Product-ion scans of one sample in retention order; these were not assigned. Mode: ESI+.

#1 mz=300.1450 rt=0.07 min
msms = [(282.1427, 1000), (283.2010, 718), (265.0833, 300), (254.1670, 286), (264.0759, 228), (218.0808, 131), (214.9453, 116), (88.0226, 112), (268.0997, 99), (242.1718, 94), (197.1512, 77), (214.1513, 73), (219.1119, 70), (106.1099, 55), (156.0313, 43), (128.1015, 35)]

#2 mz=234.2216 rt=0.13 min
msms = [(234.2216, 1000), (128.9534, 199), (164.1433, 8)]

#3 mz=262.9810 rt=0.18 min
msms = [(132.1670, 1000), (245.2942, 583), (104.9996, 190), (129.1565, 189), (181.0469, 116), (221.2351, 95), (123.1250, 82), (235.9951, 81), (127.1480, 81), (205.0508, 73), (202.9560, 64), (217.1302, 63), (246.1949, 60), (164.9183, 55), (227.2830, 46), (235.2843, 43), (199.1831, 38), (121.1122, 31), (215.2012, 30), (226.2155, 30), (202.1074, 28), (244.2816, 21)]

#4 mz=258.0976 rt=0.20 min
msms = [(240.1454, 1000), (241.0848, 553), (170.1818, 146), (199.1096, 139), (192.0760, 138), (186.0947, 131), (235.0779, 116), (189.0847, 110), (226.2812, 108), (231.0300, 100), (212.1696, 93), (218.0004, 64), (184.0843, 62), (162.1423, 55), (216.1609, 51), (197.9551, 42), (142.1594, 37), (230.1001, 36), (104.1420, 30), (216.9944, 29), (171.9480, 25)]

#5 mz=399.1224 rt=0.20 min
msms = [(399.1223, 1000), (213.0544, 862), (128.9534, 71), (234.9178, 61), (340.8812, 55), (199.0727, 42), (214.0572, 29)]

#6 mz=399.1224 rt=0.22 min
msms = [(299.1263, 1000), (255.1564, 353), (199.1186, 325), (381.1947, 260), (273.1751, 170), (213.1141, 158), (339.0919, 128), (341.2390, 77), (129.1527, 71), (316.9374, 59), (343.2047, 53), (251.1261, 51), (356.1963, 42), (233.2285, 41), (267.1476, 40), (287.1455, 39), (358.1655, 36), (329.1076, 34), (302.9872, 33), (356.9334, 30), (311.8517, 29), (186.0875, 27)]

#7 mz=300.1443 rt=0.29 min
msms = [(283.1368, 1000), (282.2356, 543), (242.0172, 142), (257.2183, 124), (240.9776, 121), (264.0770, 94), (254.1878, 73), (213.0495, 55), (272.1803, 54), (200.0157, 53), (258.0881, 45), (276.8928, 45), (218.2550, 34), (202.1265, 30), (240.1965, 29), (284.2451, 25)]

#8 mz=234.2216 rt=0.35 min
msms = [(234.2216, 1000), (128.9535, 203), (164.1426, 5)]

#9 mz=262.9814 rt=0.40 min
msms = [(132.0758, 1000), (245.2279, 309), (105.1119, 207), (229.1610, 57), (184.2357, 51), (167.0298, 49), (221.0025, 44), (244.1452, 43), (203.1607, 33), (239.9775, 30), (165.0452, 24), (149.0215, 24), (123.0402, 23), (221.8900, 23), (187.1498, 22), (136.9892, 21)]

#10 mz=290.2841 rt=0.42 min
msms = [(273.1088, 1000), (205.0077, 403), (272.2314, 367), (226.9982, 241), (185.2093, 237), (232.1231, 185), (169.0665, 129), (166.8921, 117), (198.1125, 101), (127.0155, 74), (218.2692, 72), (233.0431, 70), (245.3064, 68), (247.0360, 66), (209.0970, 50), (183.2015, 48), (145.0779, 46), (199.0748, 43), (234.2252, 37), (130.0291, 34), (128.9676, 28), (246.1568, 23)]

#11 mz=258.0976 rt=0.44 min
msms = [(240.1461, 1000), (185.9358, 159), (241.0602, 148), (185.1576, 127), (198.0357, 111), (168.0282, 91), (181.1667, 78), (198.7748, 66), (214.1343, 50), (202.1963, 44), (173.0183, 44), (156.1907, 41), (85.0874, 41), (221.9750, 32), (188.1106, 31), (234.0974, 28), (223.0888, 27), (212.2100, 25), (148.0773, 20)]

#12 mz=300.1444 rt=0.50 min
msms = [(283.2109, 1000), (282.1486, 572), (240.1803, 122), (258.8147, 118), (244.1427, 96), (254.0913, 79), (157.0422, 73), (265.0725, 63), (264.1189, 60), (186.1665, 57), (263.1157, 46), (97.9609, 40), (152.0819, 39), (242.0702, 38), (257.2216, 37), (219.1422, 36), (225.8863, 35), (247.2344, 29), (272.1333, 23), (160.1194, 23), (239.2176, 21)]

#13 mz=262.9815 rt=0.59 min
msms = [(132.1396, 1000), (245.2321, 446), (105.0260, 145), (95.1136, 102), (221.0898, 95), (204.9276, 85), (128.9943, 79), (108.0073, 56), (167.1288, 51), (246.2184, 49), (133.1629, 38), (139.1271, 33), (203.0587, 33), (233.1140, 30), (194.1907, 29), (164.9532, 25), (181.1186, 22), (81.0158, 21), (163.1962, 21), (150.1027, 20)]

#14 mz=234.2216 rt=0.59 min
msms = [(234.2215, 1000), (128.9535, 195), (164.1425, 6)]

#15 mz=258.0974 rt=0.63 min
msms = [(241.3030, 1000), (240.2189, 513), (202.2265, 173), (239.2092, 138), (198.0264, 135), (217.0531, 110), (229.2914, 78), (133.8876, 76), (156.2018, 75), (176.1513, 41), (106.1127, 37), (195.2028, 29)]

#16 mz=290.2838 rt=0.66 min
msms = [(273.1937, 1000), (272.3227, 644), (226.9944, 377), (205.1345, 152), (248.3147, 127), (249.2484, 121), (225.0920, 118), (267.0882, 102), (254.0244, 77), (232.1480, 77), (115.1412, 69), (209.1445, 65), (218.2594, 63), (255.2384, 63), (274.2506, 62), (219.2072, 59), (159.0188, 54), (168.2071, 44), (231.2133, 40)]

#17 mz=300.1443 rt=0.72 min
msms = [(283.1656, 1000), (282.2282, 791), (241.9693, 226), (240.1682, 173), (97.0436, 115), (186.0191, 112), (189.0576, 104), (255.1679, 96), (264.0077, 86), (259.1401, 71), (197.1053, 67), (143.0059, 39), (205.2610, 37), (83.1159, 35), (209.0098, 35), (240.9569, 32), (183.2145, 30), (118.0825, 23), (158.0446, 22)]

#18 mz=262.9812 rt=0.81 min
msms = [(132.1134, 1000), (245.1853, 632), (105.0291, 386), (207.1161, 148), (128.9879, 121), (137.0564, 76), (135.1118, 66), (217.1111, 64), (191.0997, 61), (199.2504, 56), (195.0950, 51), (244.2454, 47), (243.2738, 43), (83.0884, 35), (116.0168, 31), (81.0499, 29), (246.1443, 25), (84.0232, 24), (168.9827, 24), (230.0910, 22)]

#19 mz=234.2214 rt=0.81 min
msms = [(234.2216, 1000), (128.9535, 211)]

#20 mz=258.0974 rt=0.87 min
msms = [(241.1673, 1000), (240.2739, 937), (216.9763, 360), (170.1586, 153), (172.0671, 139), (212.1618, 119), (128.1057, 115), (199.8210, 115), (171.0856, 100), (188.1728, 97), (183.8687, 95), (142.1679, 88), (226.2259, 85), (158.1867, 51), (215.1380, 49), (185.0668, 43)]

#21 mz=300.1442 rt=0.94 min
msms = [(282.2573, 1000), (283.3191, 897), (259.1083, 107), (241.2801, 83), (215.0825, 74), (272.3050, 73), (211.2256, 65), (76.1025, 64), (264.8389, 51), (245.1981, 47), (172.1608, 45), (217.8292, 42), (240.2902, 35), (169.1854, 28), (255.3156, 23), (142.1737, 23), (254.1744, 22)]

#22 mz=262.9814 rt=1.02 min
msms = [(132.0746, 1000), (245.2197, 335), (105.0043, 213), (227.2431, 70), (205.0556, 65), (139.1793, 64), (220.9581, 56), (203.1077, 55), (147.1263, 47), (153.1727, 43), (127.1444, 39), (165.1191, 39), (206.1124, 33), (228.1754, 29), (165.9440, 27), (97.0606, 27), (145.1639, 25), (133.0092, 24), (222.1381, 24), (181.1205, 23), (246.0184, 22), (222.8256, 21)]

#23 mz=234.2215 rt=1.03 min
msms = [(234.2216, 1000), (128.9535, 248)]

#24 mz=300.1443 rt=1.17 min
msms = [(282.2043, 1000), (283.1449, 654), (182.2195, 163), (240.1321, 131), (241.0124, 91), (268.0977, 90), (215.9460, 86), (213.1119, 73), (166.2097, 62), (284.0056, 58), (152.0660, 52), (219.8392, 52), (260.1803, 49), (200.1849, 49), (234.2450, 48), (238.2407, 46), (255.1609, 43), (159.1342, 41), (253.9330, 41), (256.3014, 37), (138.0871, 34), (246.1880, 29)]

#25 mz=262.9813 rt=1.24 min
msms = [(132.1732, 1000), (245.1653, 289), (104.9817, 240), (175.2090, 89), (221.9670, 88), (221.0532, 76), (239.9599, 67), (164.9785, 61), (161.2052, 53), (180.9194, 49), (204.7790, 46), (129.0390, 45), (235.2370, 43), (220.0666, 40), (234.2552, 38), (162.0268, 30), (201.1014, 28), (202.1861, 25), (149.1044, 25), (123.1618, 24), (171.2211, 22)]

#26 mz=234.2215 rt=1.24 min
msms = [(234.2216, 1000), (128.9535, 227), (164.1440, 7)]

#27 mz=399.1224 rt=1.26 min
msms = [(399.1224, 1000), (213.0546, 426), (199.0733, 84), (340.8828, 49), (128.9536, 45), (299.1627, 31), (234.9184, 31), (214.0583, 17), (338.8853, 14), (316.9207, 12), (111.0443, 10), (240.9049, 9)]

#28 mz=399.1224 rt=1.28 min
msms = [(299.1200, 1000), (255.1447, 157), (381.2448, 140), (199.1003, 129), (316.9247, 99), (338.9598, 54), (340.8981, 47), (213.0110, 39), (273.1872, 36), (358.8649, 31), (354.9205, 27), (129.0575, 26), (303.0009, 24), (371.4261, 23), (111.0218, 21)]

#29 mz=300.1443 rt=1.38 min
msms = [(283.1544, 1000), (282.1921, 871), (264.2603, 384), (240.9782, 282), (215.0325, 246), (179.0703, 140), (240.1976, 127), (268.3230, 123), (272.1136, 114), (156.1891, 111), (139.0739, 75), (243.2270, 64), (271.1187, 64), (96.0365, 57), (190.1291, 52), (265.1917, 50), (148.0597, 49), (167.9660, 42), (129.0916, 35), (219.8786, 35)]

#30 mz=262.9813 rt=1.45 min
msms = [(132.0847, 1000), (245.2052, 527), (105.0071, 150), (217.2057, 140), (221.2254, 102), (219.2025, 95), (167.0335, 92), (181.0411, 74), (128.9355, 58), (149.9539, 56), (132.9330, 38), (221.9864, 37), (244.2072, 33), (235.1359, 31), (185.1950, 29), (109.1384, 28), (246.0785, 25), (183.2193, 23), (233.1329, 23)]

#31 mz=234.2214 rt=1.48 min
msms = [(234.2216, 1000), (128.9535, 207), (210.8981, 6)]

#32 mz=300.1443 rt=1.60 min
msms = [(283.2603, 1000), (282.2652, 992), (241.0260, 323), (239.2741, 219), (240.2276, 209), (263.7425, 138), (259.0084, 138), (268.1628, 137), (258.1943, 128), (218.9248, 128), (209.1918, 120), (199.1915, 115), (243.1635, 101), (209.9258, 97), (144.9606, 89), (165.1038, 86), (227.9344, 77), (255.2929, 77), (263.0133, 73), (214.9558, 48), (97.1243, 45), (236.2148, 41)]

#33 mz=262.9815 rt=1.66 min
msms = [(245.0734, 1000), (105.0291, 579), (123.0654, 146), (205.2513, 87), (203.1662, 66), (190.9450, 66), (129.1665, 60), (223.0959, 52), (175.2187, 50), (121.1192, 46), (133.1510, 43), (221.2336, 42), (147.0172, 42), (227.0630, 41), (127.0760, 37), (245.8667, 30), (171.0936, 28), (221.9446, 28), (189.1742, 26), (177.1577, 22)]

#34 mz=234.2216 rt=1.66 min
msms = [(234.2217, 1000), (128.9535, 223)]

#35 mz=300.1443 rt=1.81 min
msms = [(282.2250, 1000), (283.3347, 730), (240.2856, 120), (258.2903, 89), (271.1970, 81), (254.2987, 79), (180.2042, 73), (202.2578, 59), (157.0774, 56), (272.1075, 54), (242.7582, 40), (241.0405, 39), (100.1303, 35), (210.2523, 33)]

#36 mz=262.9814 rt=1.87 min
msms = [(132.1559, 1000), (245.2747, 445), (105.0509, 285), (180.9608, 106), (149.1108, 85), (158.1011, 65), (204.2542, 60), (230.9665, 54), (217.1203, 51), (164.9440, 49), (244.0872, 49), (203.0458, 44), (114.0925, 32), (222.1543, 32), (127.0974, 31), (128.9157, 28), (234.2500, 27), (152.9913, 26), (196.1605, 23), (204.8752, 21), (220.9224, 21)]

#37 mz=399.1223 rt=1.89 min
msms = [(299.1870, 1000), (199.2134, 180), (255.1949, 117), (317.0857, 78), (399.1278, 76), (339.0966, 68), (213.0399, 44), (381.3582, 40), (341.2992, 34), (355.0973, 26), (380.7160, 21)]

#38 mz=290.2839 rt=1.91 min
msms = [(273.1437, 1000), (227.2256, 138), (167.1039, 91), (222.1801, 83), (228.0992, 69), (205.0881, 59), (177.1643, 48), (204.2476, 48), (247.1677, 46), (170.1522, 45), (237.1391, 44), (258.2133, 41), (105.8488, 40), (244.2299, 38), (175.0713, 37), (229.1415, 36), (250.2451, 35), (185.9733, 30), (202.2491, 28), (246.0855, 27), (270.9080, 25), (88.1080, 23)]

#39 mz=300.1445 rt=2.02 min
msms = [(282.1892, 1000), (283.1793, 856), (230.0960, 113), (268.1242, 110), (239.9757, 107), (241.0241, 99), (284.0813, 84), (262.1398, 84), (263.7846, 48), (241.9287, 46), (214.0282, 46), (245.0977, 40), (236.9601, 36), (159.0776, 35), (81.0102, 27), (201.0968, 27), (216.1734, 27), (219.0102, 26), (265.2616, 25), (161.0050, 24), (204.9112, 22), (168.0865, 21)]

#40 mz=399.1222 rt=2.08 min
msms = [(299.1165, 1000), (199.0757, 135), (255.1744, 113), (381.2950, 104), (338.8246, 57), (316.9452, 47), (213.0610, 40), (129.0241, 24), (313.9757, 23)]

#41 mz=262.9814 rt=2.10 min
msms = [(245.1834, 1000), (105.0861, 668), (203.1285, 221), (165.1015, 206), (189.0880, 175), (222.1537, 161), (177.1380, 152), (219.2717, 122), (128.9788, 119), (179.0865, 119), (184.0975, 101), (135.0583, 99), (163.2144, 96), (201.0926, 89), (193.0329, 84), (204.2393, 71), (181.0136, 71), (149.1158, 66), (159.1719, 59), (235.2448, 47), (146.1255, 38), (244.2234, 35)]

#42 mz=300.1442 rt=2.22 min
msms = [(283.1381, 1000), (282.3286, 745), (258.9702, 188), (240.2430, 113), (263.8803, 88), (255.2446, 73), (181.1697, 69), (156.1042, 60), (241.1183, 57), (251.2646, 52), (168.0934, 48), (83.0505, 46), (254.2750, 46), (200.1544, 44), (268.1478, 43), (167.1221, 39), (269.2419, 38), (214.2630, 31), (129.9781, 27), (244.2446, 25), (164.1859, 22)]

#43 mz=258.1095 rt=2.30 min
msms = [(104.1068, 1000), (258.1123, 669), (184.0733, 104), (124.9998, 57)]

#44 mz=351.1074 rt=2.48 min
msms = [(333.2301, 1000), (210.0582, 953), (211.0603, 825), (332.2936, 592), (331.3085, 235), (304.2617, 205), (164.1426, 128), (163.1446, 117), (171.0622, 109), (303.2773, 94), (193.0719, 93), (218.1859, 92), (191.1864, 76), (318.9889, 74), (192.1052, 73), (323.3622, 61), (291.1304, 56), (134.0973, 55), (293.1256, 53), (309.0790, 43), (315.2742, 40), (236.2511, 39)]

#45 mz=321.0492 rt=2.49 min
msms = [(195.0258, 1000), (277.1392, 281), (303.2128, 121), (165.0997, 67), (260.9813, 34)]

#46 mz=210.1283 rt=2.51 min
msms = [(192.0956, 1000), (193.1017, 464), (191.0894, 274), (150.0850, 181), (151.0915, 72), (149.0789, 50), (146.0187, 39), (151.1227, 37), (164.1230, 37), (148.1060, 33), (163.1170, 32)]

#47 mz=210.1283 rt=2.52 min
msms = [(192.0811, 1000), (193.0750, 479), (191.0585, 259)]

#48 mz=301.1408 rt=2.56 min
msms = [(301.1437, 1000), (255.1128, 454), (283.1080, 113), (241.0975, 63), (240.2331, 14), (257.1268, 11), (245.0810, 10)]

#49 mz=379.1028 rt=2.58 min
msms = [(370.7232, 1000), (321.0964, 722), (361.2261, 346), (347.0628, 160), (319.1366, 146), (362.1516, 86), (338.1595, 70), (272.2194, 65), (185.0922, 64), (343.2104, 59), (322.0890, 58), (292.0735, 47), (265.0499, 46), (305.3486, 44), (335.0963, 42), (336.0587, 40), (360.2171, 34), (250.2841, 34), (249.1425, 34), (279.9941, 33), (287.2746, 32), (239.1127, 31)]

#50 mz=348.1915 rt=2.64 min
msms = [(290.1776, 1000), (316.1878, 612), (340.2026, 455), (331.2259, 403), (260.9521, 291), (300.0540, 241), (330.2559, 229), (289.2060, 226), (265.9711, 202), (135.9468, 180), (301.2033, 162), (228.8816, 129), (211.1059, 112), (231.0316, 112), (273.2036, 104), (271.0667, 87), (266.9528, 87), (226.0497, 86), (260.0544, 86), (344.3503, 81), (304.1288, 80), (109.0524, 78)]

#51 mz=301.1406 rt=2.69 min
msms = [(255.1131, 1000), (283.1078, 180), (128.9538, 158), (245.0786, 126), (241.1429, 83), (272.1487, 59), (269.1369, 56), (136.9492, 55), (256.1153, 48), (140.0978, 48), (257.1260, 47), (139.1116, 46), (219.0966, 45), (266.2872, 41), (166.0231, 41)]

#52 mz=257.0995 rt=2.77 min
msms = [(159.0645, 1000), (239.2244, 522), (211.2699, 240), (117.0264, 215), (197.2037, 130), (229.2505, 106), (225.2052, 99), (143.0775, 87), (175.1923, 74), (240.1965, 54), (117.9351, 43), (170.2207, 39), (221.1947, 37), (126.1383, 36), (228.0594, 35), (169.2163, 29), (184.2317, 27), (125.1552, 24), (139.0955, 22), (199.1536, 21)]

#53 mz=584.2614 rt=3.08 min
msms = [(299.1388, 1000), (584.2587, 797), (286.1310, 557), (297.1233, 246), (298.1274, 126), (569.2406, 61), (511.2350, 50), (269.1040, 38), (300.1432, 37), (525.2504, 35), (227.1176, 23)]

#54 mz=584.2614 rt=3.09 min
msms = [(299.0827, 1000), (286.1407, 571), (567.2443, 350), (298.0913, 233), (540.2977, 217), (297.1671, 207), (566.0613, 197), (525.2391, 181), (467.2722, 159), (300.1407, 154), (511.3064, 148), (569.1250, 110), (284.0522, 104), (526.2044, 90), (494.1554, 86), (275.2299, 84), (309.0969, 83), (498.9814, 70), (335.1778, 70), (462.2776, 61), (502.1964, 55), (552.2654, 53)]

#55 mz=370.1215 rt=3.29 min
msms = [(322.1427, 1000), (338.1244, 330), (283.1704, 317), (352.1805, 149), (294.1597, 113), (312.1058, 103), (243.2209, 102), (353.2562, 80), (323.1340, 69), (288.1870, 58), (156.0264, 57), (135.1581, 52), (161.1223, 51), (334.3291, 51), (295.2589, 46), (202.0513, 44), (175.1499, 44), (339.1239, 38), (257.2269, 36), (234.2664, 35), (201.1855, 35), (289.2886, 34)]

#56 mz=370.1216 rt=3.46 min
msms = [(352.2513, 1000), (322.1721, 635), (283.1508, 567), (353.2699, 337), (288.1792, 178), (167.1211, 175), (285.0411, 168), (135.0976, 163), (314.1854, 157), (230.1657, 146), (310.1454, 144), (215.1926, 141), (123.1015, 138), (161.1210, 132), (250.0156, 130), (325.9525, 129), (287.2940, 129), (338.0724, 124), (176.0908, 120), (325.2299, 116), (259.1924, 113), (175.1025, 108)]

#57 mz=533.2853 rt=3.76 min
msms = [(515.2061, 1000), (516.3489, 703), (501.3002, 566), (497.4144, 562), (524.9512, 534), (473.1922, 450), (469.1659, 449), (450.9714, 387), (475.2995, 337), (500.6591, 288), (431.2760, 174), (443.2786, 173), (526.2043, 158), (474.2007, 142), (489.4090, 133), (399.3539, 114), (289.1996, 104), (347.2025, 104), (415.3538, 100), (291.0227, 98), (325.1470, 92), (446.3139, 90)]

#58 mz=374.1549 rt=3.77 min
msms = [(374.1561, 1000), (176.0818, 489), (177.0856, 85), (148.0506, 26)]

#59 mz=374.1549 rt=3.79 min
msms = [(176.0828, 1000), (177.0492, 238), (338.1213, 127), (147.9878, 116), (356.2771, 116), (177.9090, 63), (287.0881, 45), (269.3371, 44), (316.2284, 37), (156.1013, 37), (343.1198, 32), (351.1583, 30), (314.6817, 29), (357.2211, 28), (339.3292, 28), (88.1246, 26), (203.9939, 23), (258.2844, 23), (310.1893, 22), (263.0821, 21)]

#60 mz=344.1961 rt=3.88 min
msms = [(104.9921, 1000), (262.9810, 756), (284.1935, 560), (285.1936, 556), (128.9532, 351), (262.8979, 333), (297.1223, 162), (164.1519, 152), (182.1616, 151), (144.1014, 146), (213.2053, 144), (246.8061, 134), (225.9064, 125), (274.2407, 115), (180.9756, 110), (125.1558, 105)]

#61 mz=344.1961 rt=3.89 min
msms = [(285.2272, 1000), (327.3728, 595), (326.2308, 570), (286.2200, 472), (284.2613, 311), (262.9564, 219), (312.1975, 146), (241.2743, 131), (283.1481, 129), (94.1150, 127), (308.3427, 117), (316.3281, 107), (298.3191, 94), (288.2616, 73), (303.1748, 56), (295.2224, 49), (301.2951, 45), (206.2221, 44), (259.2739, 40), (232.0387, 39), (313.3595, 32), (282.0701, 26)]

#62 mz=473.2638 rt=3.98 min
msms = [(455.3109, 1000), (437.3410, 807), (417.3299, 269), (413.2466, 192), (427.3256, 131), (377.3471, 116), (325.2762, 110), (199.0632, 93), (454.3727, 92), (415.2688, 68), (409.2032, 68), (363.3832, 60), (365.3043, 59), (456.3739, 56), (313.3070, 56), (431.2889, 56), (464.9463, 55), (156.9067, 55), (429.2736, 49), (341.3216, 46), (371.3116, 46), (327.3329, 45)]

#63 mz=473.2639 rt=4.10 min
msms = [(455.3621, 1000), (417.2938, 305), (357.2436, 280), (473.2642, 256), (415.1455, 232), (409.2260, 200), (437.2772, 182), (413.3715, 162), (361.1415, 123), (353.4021, 114), (196.8897, 112), (456.2001, 112), (329.1280, 109), (429.3393, 108), (235.0842, 104), (377.1966, 100), (431.1360, 93), (410.3770, 79), (399.0452, 61), (294.9198, 60), (464.7107, 58), (319.1893, 56)]

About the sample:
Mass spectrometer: LTQ Velos ETD
Run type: pooled QC
Method: LC-MS/MS lipidomics positive mode
Data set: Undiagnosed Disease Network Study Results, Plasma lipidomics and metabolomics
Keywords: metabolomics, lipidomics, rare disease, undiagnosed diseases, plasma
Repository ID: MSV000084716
